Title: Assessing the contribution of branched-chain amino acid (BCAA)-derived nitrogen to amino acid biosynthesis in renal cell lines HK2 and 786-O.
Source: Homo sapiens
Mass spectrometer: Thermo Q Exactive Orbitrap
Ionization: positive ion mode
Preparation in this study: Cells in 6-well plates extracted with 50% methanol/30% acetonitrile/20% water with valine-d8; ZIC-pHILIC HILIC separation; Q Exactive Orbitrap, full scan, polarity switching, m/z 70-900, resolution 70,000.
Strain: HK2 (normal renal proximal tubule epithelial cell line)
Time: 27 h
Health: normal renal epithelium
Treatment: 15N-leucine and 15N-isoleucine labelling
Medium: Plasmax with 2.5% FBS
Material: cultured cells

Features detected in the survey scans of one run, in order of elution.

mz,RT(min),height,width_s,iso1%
193.133,12.60,1.5e5,137,-
144.964,12.60,1.3e5,29,-
228.122,12.60,1.3e5,90,-
186.016,12.60,1.2e5,13,-
146.974,12.60,1.1e5,24,-
146.986,12.60,1.0e5,14,-
166.049,12.60,1.0e5,103,-
80.049,12.60,9.7e4,57,-
317.287,12.60,9.6e4,42,-
145.000,12.62,1.4e5,10,-
85.051,12.62,1.1e5,76,-
538.082,12.64,1.8e5,9,-
144.977,12.64,1.7e5,15,-
176.037,12.64,1.5e5,11,-
155.046,12.64,1.3e5,30,-
712.289,12.64,1.3e5,9,-
612.940,12.64,9.7e4,14,-
134.117,12.66,7.5e5,18,-
720.931,12.66,1.2e5,19,-
619.319,12.68,6.3e5,29,-
289.256,12.68,2.4e5,105,-
334.123,12.68,1.7e5,8,-
549.508,12.68,1.5e5,23,-
631.065,12.68,1.4e5,8,-
261.159,12.68,1.1e5,83,-
200.200,12.68,9.8e4,31,-
707.363,12.70,1.0e6,25,-
705.937,12.70,8.5e5,30,-
427.094,12.70,3.4e5,11,-
380.857,12.70,2.2e5,52,-
264.158,12.70,1.4e5,115,-
319.113,12.70,9.4e4,6,-
706.080,12.72,1.3e6,28,-
549.730,12.72,1.7e5,28,138
458.859,12.75,1.4e5,60,-
706.508,12.77,1.3e6,29,51
549.951,12.77,2.1e5,25,-
275.257,12.77,1.1e5,140,-
617.695,12.79,8.5e5,21,-
141.113,12.79,8.2e5,293,-
720.788,12.79,1.4e5,21,-
261.036,12.79,1.1e5,10,-
111.055,12.79,9.3e4,100,-
278.099,12.81,1.1e6,10,-
550.396,12.81,1.4e5,28,-
549.397,12.81,1.4e5,18,-
664.938,12.81,1.1e5,18,-
619.194,12.83,1.2e6,28,-
130.049,12.83,6.3e5,15,-
619.444,12.83,3.7e5,31,-
287.086,12.83,3.4e5,10,-
156.101,12.83,1.4e5,97,-
616.691,12.83,1.3e5,19,-
336.139,12.83,1.1e5,10,-
484.275,12.83,1.0e5,9,-
328.074,12.85,6.6e5,11,13
149.057,12.85,6.5e5,13,-
705.793,12.85,4.4e5,20,-
408.160,12.85,4.3e5,9,-
550.284,12.85,2.9e5,16,-
260.221,12.85,2.4e5,111,-
619.568,12.85,2.1e5,19,-
350.154,12.85,2.0e5,8,-
713.002,12.85,1.9e5,34,-
611.183,12.85,1.2e5,57,-
269.076,12.85,1.0e5,5,-
264.083,12.85,1.0e5,9,-
168.123,12.85,9.6e4,84,-
263.086,12.87,4.5e5,11,-
549.841,12.87,2.0e5,23,123
343.052,12.87,1.8e5,10,-
744.079,12.87,1.7e5,9,-
538.163,12.87,1.7e5,24,46
158.044,12.87,1.4e5,10,-
372.544,12.87,1.2e5,6,-
288.083,12.87,1.1e5,8,-
712.573,12.89,2.3e5,16,-
707.935,12.89,1.3e5,26,-
478.833,12.89,1.2e5,62,-
570.455,12.91,1.3e5,90,-
360.882,12.93,1.9e5,62,-
500.815,12.93,1.3e5,41,-
262.906,12.96,4.9e5,112,-
206.151,12.96,3.8e5,14,25
382.864,12.96,2.1e5,83,-
480.841,12.96,1.1e5,63,-
712.859,13.00,2.5e5,23,-
340.080,13.02,1.3e5,9,-
115.075,13.02,9.9e4,50,-
238.037,13.04,3.5e5,11,-
262.143,13.04,1.7e5,107,-
613.187,13.06,1.1e5,19,-
746.095,13.08,4.0e5,10,26
175.143,13.08,2.4e5,13,-
713.216,13.08,1.4e5,13,-
256.165,13.10,2.2e5,116,-
712.931,13.10,2.2e5,30,-
237.910,13.10,1.1e5,111,-
444.030,13.12,2.2e5,10,-
160.075,13.12,2.1e5,19,-
212.178,13.12,1.1e5,39,-
212.105,13.14,4.7e5,42,-
623.066,13.14,1.2e5,10,-
590.087,13.14,1.2e5,11,-
154.086,13.14,1.1e5,96,-
721.074,13.14,1.0e5,15,-
621.940,13.16,9.0e5,37,-
709.645,13.16,5.7e5,39,-
307.082,13.16,3.9e5,13,59
529.985,13.16,3.4e5,39,-
213.093,13.16,3.3e5,45,-
711.861,13.16,2.7e5,37,110
162.076,13.16,1.3e5,107,-
125.038,13.16,1.0e5,8,-
246.133,13.16,9.6e4,90,-
613.157,13.19,4.0e5,11,-
712.717,13.19,3.5e5,10,-
614.155,13.19,2.6e5,10,39
525.028,13.19,1.8e5,28,-
707.929,13.19,1.1e5,18,-
621.316,13.21,1.0e6,39,89
621.191,13.21,9.1e5,15,111
263.086,13.21,4.8e5,11,-
212.108,13.21,1.7e5,43,-
245.076,13.21,1.5e5,9,-
664.605,13.21,1.3e5,11,-
621.441,13.23,1.2e6,29,-
621.566,13.23,8.9e5,34,113
622.190,13.23,8.6e5,34,-
621.066,13.23,3.7e5,32,-
712.004,13.23,3.4e5,9,-
212.125,13.23,2.3e5,19,-
724.070,13.23,1.6e5,13,-
188.091,13.23,1.1e5,111,-
711.073,13.25,1.0e6,38,-
262.050,13.25,4.5e5,37,-
249.071,13.25,3.9e5,10,-
212.103,13.25,3.8e5,42,-
248.076,13.25,2.2e5,9,-
342.201,13.25,2.2e5,47,-
622.690,13.25,1.8e5,23,-
724.499,13.25,1.1e5,11,-
176.091,13.25,1.0e5,90,-
212.011,13.25,1.0e5,31,-
570.997,13.27,3.9e5,38,37
215.094,13.27,2.4e5,43,-
711.788,13.27,2.3e5,20,96
212.081,13.27,1.6e5,37,-
404.024,13.27,1.3e5,28,-
212.084,13.29,4.1e5,48,-
529.969,13.29,2.4e5,39,-
283.164,13.29,1.3e5,100,-
215.023,13.29,1.1e5,95,-
160.096,13.29,1.1e5,49,-
167.106,13.29,1.0e5,30,-
711.932,13.35,3.4e5,15,-
212.062,13.35,2.5e5,11,-
711.643,13.38,2.6e5,15,-
189.123,13.38,1.1e5,103,-
252.158,13.38,1.0e5,15,-
375.222,13.38,1.0e5,9,-
724.639,13.38,1.0e5,23,-
188.115,13.40,5.1e5,5,-
212.086,13.40,4.0e5,39,-
712.076,13.40,3.7e5,9,-
712.789,13.40,2.5e5,12,-
170.117,13.40,2.1e5,157,-
109.101,13.40,1.2e5,112,-
146.081,13.40,1.2e5,111,-
260.185,13.40,1.2e5,106,-
151.111,13.40,1.1e5,27,-
127.111,13.40,1.1e5,25,-
304.211,13.40,9.9e4,19,-
712.218,13.42,2.9e5,8,-
708.642,13.42,1.4e5,13,-
159.065,13.42,1.4e5,92,-
170.096,13.42,1.1e5,120,-
619.690,13.42,1.0e5,11,-
144.065,13.42,9.5e4,25,-
711.359,13.44,4.9e5,37,-
711.501,13.44,2.7e5,45,-
348.027,13.44,1.3e5,127,-
284.196,13.46,1.4e5,55,-
129.102,13.46,1.0e5,25,-
712.503,13.48,2.1e5,25,-
247.093,13.50,5.9e5,38,16
212.126,13.50,2.0e5,19,-
306.253,13.50,1.6e5,139,-
212.066,13.50,1.6e5,34,-
264.071,13.50,1.1e5,10,-
218.110,13.50,1.1e5,120,-
286.052,13.50,1.0e5,8,-
277.198,13.52,1.9e5,115,-
212.010,13.52,1.1e5,16,-
129.077,13.52,9.3e4,30,-
233.654,13.55,1.3e5,9,-
158.096,13.55,1.2e5,111,-
302.146,13.55,9.9e4,23,-
215.015,13.57,4.8e5,18,-
236.072,13.57,1.7e5,32,-
